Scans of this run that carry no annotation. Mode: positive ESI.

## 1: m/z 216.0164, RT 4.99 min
# STRONG [> 20 %]
166.0196,216.0163
# MEDIUM [5–20 %]
165.0117

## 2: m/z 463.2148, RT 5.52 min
# STRONG [> 20 %]
187.0575,229.1410,231.0838,255.1566
# MEDIUM [5–20 %]
213.0726
# WEAK [≤ 5 %]
463.2194

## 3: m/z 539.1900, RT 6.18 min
# STRONG [> 20 %]
539.1874
# MEDIUM [5–20 %]
74.0970,89.0601,109.1004,156.9698,303.3227,339.1251
# WEAK [≤ 5 %]
95.0859,111.8903

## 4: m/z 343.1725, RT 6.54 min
# STRONG [> 20 %]
343.1702
# MEDIUM [5–20 %]
74.0967,81.0704,86.0601,95.0856,107.0854,119.0861,121.1007,143.0853,145.1008,147.0799,157.1018,163.0738,173.0595,173.1317,174.1150,181.1005,183.1167,187.1112,197.1315,209.1322,211.1111,219.1619,219.1881,223.1122,225.1250,245.1525,251.1431,269.1206,279.1371,283.1322,297.1476,297.1843,325.1413,325.1780
# WEAK [≤ 5 %]
86.1094

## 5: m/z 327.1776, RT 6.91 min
# STRONG [> 20 %]
327.1778
# MEDIUM [5–20 %]
81.0704,95.0859,98.9848,121.1009,157.1013,159.1171,171.1171,183.1176,195.1169,218.0220,218.0470,237.1276,267.1387,281.1539,299.1635,303.3214,309.1487,309.1868
# WEAK [≤ 5 %]
67.0546,69.0705,125.9243,129.0703,131.0850,133.1012,147.1163,163.1113,165.9170,183.0801,285.1479,299.2050,309.1089

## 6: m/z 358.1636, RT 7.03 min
# STRONG [> 20 %]
301.1429,315.1460,330.1573,358.1611
# MEDIUM [5–20 %]
74.0970,229.0738,303.3407
# WEAK [≤ 5 %]
178.8616

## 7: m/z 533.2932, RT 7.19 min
# STRONG [> 20 %]
389.2514,461.2714,533.2888
# MEDIUM [5–20 %]
74.0970,219.0520
# WEAK [≤ 5 %]
205.8683,225.8942,303.3416

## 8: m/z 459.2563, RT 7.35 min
# STRONG [> 20 %]
459.2568
# MEDIUM [5–20 %]
74.0971,401.2493,441.2455
# WEAK [≤ 5 %]
81.0707,99.0447,111.0963,123.0808,124.8434,135.0700,222.2827,229.7369

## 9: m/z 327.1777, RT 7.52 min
# STRONG [> 20 %]
327.1772
# MEDIUM [5–20 %]
69.0705,95.0857,98.9841,133.1008,281.1508,309.1485
# WEAK [≤ 5 %]
93.9782,121.1017,145.1018,159.1161,197.1329,217.0970,239.1399,281.1861,303.3426,309.1847

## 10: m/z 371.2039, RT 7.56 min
# STRONG [> 20 %]
371.1990
# MEDIUM [5–20 %]
91.0579,107.0858,109.1017,169.1013,329.1927
# WEAK [≤ 5 %]
74.0012,93.0706,95.0862,96.9283,105.0706,109.0667,119.0862,180.9967,241.1205,285.0107,303.3327

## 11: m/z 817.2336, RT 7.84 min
# STRONG [> 20 %]
697.2839,817.2329
# MEDIUM [5–20 %]
303.3244,488.0539

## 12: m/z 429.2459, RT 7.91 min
# STRONG [> 20 %]
429.2475
# MEDIUM [5–20 %]
119.0861,145.1014,219.1397,219.1658,371.2387,411.2311
# WEAK [≤ 5 %]
55.0553,58.0448,81.0699,109.1017,205.8916,297.9802

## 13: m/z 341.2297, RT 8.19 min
# STRONG [> 20 %]
341.2304
# MEDIUM [5–20 %]
219.8600,295.1698
# WEAK [≤ 5 %]
50.8979,51.9103,65.9631,95.0857,109.1014,121.1020,124.0830,133.1013,171.1173,239.1061,323.1619,323.2031

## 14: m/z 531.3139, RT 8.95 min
# STRONG [> 20 %]
473.3109,531.3138
# MEDIUM [5–20 %]
220.8019
# WEAK [≤ 5 %]
74.0971,127.0501,169.8799,274.7278,303.3265

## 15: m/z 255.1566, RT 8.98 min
# STRONG [> 20 %]
255.1548
# MEDIUM [5–20 %]
79.0544,95.0862,109.1018,149.1323,158.1212,173.1322,195.1187,195.1381,218.2617

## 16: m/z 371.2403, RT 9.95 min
# STRONG [> 20 %]
371.2362
# MEDIUM [5–20 %]
62.9822
# WEAK [≤ 5 %]
67.0547,74.0969,95.0850,109.1006,135.1169,285.0072,303.3417,313.2327

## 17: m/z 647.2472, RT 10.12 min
# STRONG [> 20 %]
647.2460
# MEDIUM [5–20 %]
59.0498,71.9149,125.9356,182.9695,255.0272
# WEAK [≤ 5 %]
74.0968,77.9421,87.0123,305.1411,498.1740,564.5447

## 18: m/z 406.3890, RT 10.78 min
# STRONG [> 20 %]
74.0970
# MEDIUM [5–20 %]
57.0706,68.8104,69.7671,74.6729,132.4495,181.7047,303.3389

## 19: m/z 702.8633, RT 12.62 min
# STRONG [> 20 %]
90.9771,158.9642,217.8379,226.9516
# MEDIUM [5–20 %]
59.0497,63.9217,159.8023

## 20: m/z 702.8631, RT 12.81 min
# STRONG [> 20 %]
90.9769,158.9642,226.9512
# MEDIUM [5–20 %]
54.9445,101.0500,303.3405,351.6702,362.9262,365.1674

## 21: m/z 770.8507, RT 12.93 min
# STRONG [> 20 %]
90.9771,158.9640,217.2068,226.9514
# MEDIUM [5–20 %]
303.3211,362.9241,580.5731,649.2760
# WEAK [≤ 5 %]
74.0348,104.0471

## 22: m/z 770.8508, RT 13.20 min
# STRONG [> 20 %]
90.9771,158.9641,226.9514
# MEDIUM [5–20 %]
226.9272,362.9232
# WEAK [≤ 5 %]
186.8503,223.8350,285.0765,714.7919

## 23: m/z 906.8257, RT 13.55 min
# STRONG [> 20 %]
90.9769,158.9641,226.9514,362.9255
# MEDIUM [5–20 %]
237.7619,268.1666,347.3457,430.9160,628.5611,700.0658,727.1866,868.9843

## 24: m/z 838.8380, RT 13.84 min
# STRONG [> 20 %]
90.9771,158.9643,226.9511
# MEDIUM [5–20 %]
82.9819,264.0601,294.9385,362.9243,433.3432,465.5131,524.1045
# WEAK [≤ 5 %]
88.8829,475.7571,515.3045

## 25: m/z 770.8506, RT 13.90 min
# STRONG [> 20 %]
90.9771,158.9640,226.9515
# MEDIUM [5–20 %]
308.9872,362.9263
# WEAK [≤ 5 %]
95.9628

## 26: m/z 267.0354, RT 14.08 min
# STRONG [> 20 %]
73.0474,91.0578,229.0015,249.0518,252.9825,265.0188,267.0331
# MEDIUM [5–20 %]
101.8609

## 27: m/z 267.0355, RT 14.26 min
# STRONG [> 20 %]
73.0474,91.0579,229.0016,252.9831,265.0193
# MEDIUM [5–20 %]
227.0225,247.0109,249.0531,267.0351
# WEAK [≤ 5 %]
211.0269,251.0034

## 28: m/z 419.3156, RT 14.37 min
# STRONG [> 20 %]
57.0706,71.0862,85.1017,149.0236

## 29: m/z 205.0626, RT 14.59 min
# STRONG [> 20 %]
55.0185,187.0518,205.0625
# MEDIUM [5–20 %]
111.0209
# WEAK [≤ 5 %]
133.0414,149.0361,159.0568,167.0558

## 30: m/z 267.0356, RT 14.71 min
# STRONG [> 20 %]
73.0474,91.0578,229.0021,252.9837
# MEDIUM [5–20 %]
203.8801,211.0269,225.0423,227.0222,248.9881,249.0520,265.0193,267.0348
# WEAK [≤ 5 %]
114.0737,222.9273,247.0099,251.0030

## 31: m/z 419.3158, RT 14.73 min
# STRONG [> 20 %]
57.0705,71.0862,85.1018,149.0234
# MEDIUM [5–20 %]
222.9588
# WEAK [≤ 5 %]
142.1135

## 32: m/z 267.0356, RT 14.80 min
# STRONG [> 20 %]
73.0475,91.0579,229.0015,252.9841,265.0198,267.0347
# MEDIUM [5–20 %]
67.9360,203.8815,219.8772,225.0434,227.0223,247.0118,249.0524,251.0032
# WEAK [≤ 5 %]
163.1605,229.7528

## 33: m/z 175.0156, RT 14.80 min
# STRONG [> 20 %]
55.0186,175.0156
# MEDIUM [5–20 %]
134.0710,135.0790,151.9387
# WEAK [≤ 5 %]
147.0199,148.0861

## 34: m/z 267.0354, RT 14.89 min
# STRONG [> 20 %]
73.0474,91.0579,229.0015,252.9830,267.0357
# MEDIUM [5–20 %]
211.0282,227.0226,247.0129,265.0197
# WEAK [≤ 5 %]
225.0438,251.0044

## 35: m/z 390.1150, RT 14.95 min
# STRONG [> 20 %]
283.0304,285.0458
# MEDIUM [5–20 %]
224.7552,266.9997,285.0121,301.0392

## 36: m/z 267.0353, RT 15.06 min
# STRONG [> 20 %]
73.0474,91.0578,229.0016,252.9831,265.0200,267.0337
# MEDIUM [5–20 %]
211.0265,225.0419,227.0232,247.0112,251.0038
# WEAK [≤ 5 %]
192.9819

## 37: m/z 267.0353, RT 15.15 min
# STRONG [> 20 %]
73.0474,91.0579,229.0017,252.9833,267.0339
# MEDIUM [5–20 %]
211.0271,227.0221,247.0111,251.0043,265.0193
# WEAK [≤ 5 %]
225.0412,248.9880

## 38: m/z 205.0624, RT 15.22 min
# STRONG [> 20 %]
55.0185,187.0518,205.0625
# MEDIUM [5–20 %]
111.0210,159.0573,167.0548
# WEAK [≤ 5 %]
133.0415,149.0352

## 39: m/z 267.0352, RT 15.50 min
# STRONG [> 20 %]
73.0474,91.0578,229.0015,252.9835
# MEDIUM [5–20 %]
211.0273,227.0225,247.0123,251.0038,265.0200,267.0344
# WEAK [≤ 5 %]
240.9470,248.9903

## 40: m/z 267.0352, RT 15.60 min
# STRONG [> 20 %]
73.0474,91.0579,229.0015,252.9830,265.0191
# MEDIUM [5–20 %]
211.0271,225.0423,227.0222,247.0125,248.9896,251.0044,267.0341
# WEAK [≤ 5 %]
222.2346

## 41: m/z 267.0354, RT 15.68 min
# STRONG [> 20 %]
73.0474,91.0579,229.0012,252.9832
# MEDIUM [5–20 %]
211.0274,225.0420,227.0217,247.0126,251.0041,265.0193,267.0339

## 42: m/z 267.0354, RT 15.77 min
# STRONG [> 20 %]
73.0474,91.0579,229.0014,252.9830,267.0345
# MEDIUM [5–20 %]
211.0271,225.0424,227.0216,247.0121,251.0043,265.0193
# WEAK [≤ 5 %]
221.2785,250.9692

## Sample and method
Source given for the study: environmental samples
Mass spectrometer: Q Exactive HF
Preparation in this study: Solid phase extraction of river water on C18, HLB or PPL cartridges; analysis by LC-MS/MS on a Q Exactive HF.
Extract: HLB solid phase extraction
Material: river water dissolved organic matter
Project: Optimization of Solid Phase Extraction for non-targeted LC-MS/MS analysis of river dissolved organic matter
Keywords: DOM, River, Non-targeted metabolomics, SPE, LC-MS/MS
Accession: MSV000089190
